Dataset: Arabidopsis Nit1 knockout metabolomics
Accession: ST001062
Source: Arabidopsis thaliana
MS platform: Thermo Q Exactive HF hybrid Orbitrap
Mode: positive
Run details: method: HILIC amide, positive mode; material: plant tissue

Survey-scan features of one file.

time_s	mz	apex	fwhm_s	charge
65	309.2276	1.0e6	2	-
65	251.1856	6.8e6	2	1
65	224.1082	3.3e6	3	-
65	240.0822	3.1e6	2	1
65	247.1842	3.0e6	2	-
65	138.1279	2.9e6	2	-
65	118.0653	2.0e6	15	-
65	102.1279	3.9e6	2	-
65	193.0506	3.5e6	2	-
65	237.1093	2.6e6	2	-
65	133.0683	1.9e6	2	-
65	214.0335	1.6e6	2	-
65	230.0074	9.0e5	2	-
66	369.0800	3.6e6	2	-
66	135.1017	1.9e6	2	-
66	205.0974	1.7e6	2	-
66	98.0602	3.3e6	2	-
66	175.1816	1.1e6	2	-
66	180.9599	1.0e6	2	-
66	89.0420	8.5e5	3	-
67	200.0178	7.2e6	2	-
67	118.0686	5.2e6	2	-
67	215.9918	4.5e6	2	-
67	182.0272	2.9e6	2	-
67	210.0926	2.7e6	2	-
67	115.0367	2.3e6	3	-
67	130.0653	2.0e6	2	-
67	226.0667	1.6e6	2	-
67	160.0758	1.4e6	2	-
67	63.9983	1.3e6	2	-
67	371.0927	1.2e6	2	-
67	180.0220	1.1e6	2	-
67	181.0304	8.3e5	2	-
67	124.1122	7.6e5	2	-
67	195.0625	1.4e6	2	-
68	223.0937	4.5e6	3	1
68	607.2924	3.1e6	2	1
68	172.1333	2.1e6	3	-
68	105.0371	1.5e6	3	-
68	177.3845	1.0e6	2	-
68	178.6902	9.3e5	2	-
68	258.0114	2.8e6	2	-
68	118.0323	1.4e6	2	-
68	145.0973	1.1e6	2	-
68	373.0539	8.5e5	2	-
68	180.0690	5.0e6	2	1
68	80.0496	4.3e6	1	-
68	159.1130	3.5e6	2	-
68	111.1170	2.2e6	2	-
69	131.0527	2.9e6	2	-
69	124.0759	2.1e6	3	-
69	144.0480	2.0e6	4	-
69	103.0578	1.3e6	2	-
69	230.2118	1.2e6	2	-
69	116.0707	2.1e6	1	1
69	117.1024	1.7e6	2	-
70	193.1438	4.9e6	2	1
70	184.1335	2.3e6	2	-
70	128.1071	1.3e6	2	-
70	210.1703	1.3e6	2	-
70	166.0535	1.1e6	2	-
70	426.3248	7.6e5	3	2
70	138.1127	5.3e6	2	-
70	216.1961	4.3e6	2	-
70	103.0755	2.5e6	2	-
70	188.1284	1.4e6	5	1
70	146.9805	1.2e6	6	-
70	177.0946	1.1e6	2	-
70	252.0185	9.3e5	2	-
71	144.9824	2.5e6	7	-
71	244.1911	1.5e6	2	-
71	165.1124	9.5e5	2	-
71	97.0762	9.2e5	3	-
71	205.1372	4.9e6	2	1
71	96.0809	3.5e6	2	-
71	198.0352	3.3e6	2	-
71	182.0613	1.8e6	2	-
71	115.0578	1.8e6	2	-
71	186.1127	1.6e6	2	-
71	154.1229	1.4e6	2	-
71	124.0395	1.2e6	2	-
71	161.0761	1.1e6	2	-
71	199.1444	1.1e6	3	-
71	112.0758	8.9e5	2	-
72	161.0789	3.8e6	2	1
72	126.0915	3.0e6	2	-
72	130.0864	1.7e6	2	-
72	177.1057	1.6e6	2	-
72	143.0527	1.3e6	2	-
72	179.0738	5.6e6	2	-
72	88.0759	5.5e6	6	-
72	418.0815	4.0e6	2	1
72	123.1170	3.6e6	2	-
72	147.0474	2.0e6	2	-
72	416.0660	1.9e6	2	-
72	107.0857	1.8e6	2	-
72	169.1225	1.8e6	2	-
72	151.1120	1.1e6	2	-
72	321.1669	1.1e6	2	-
73	218.1212	1.5e6	1	-
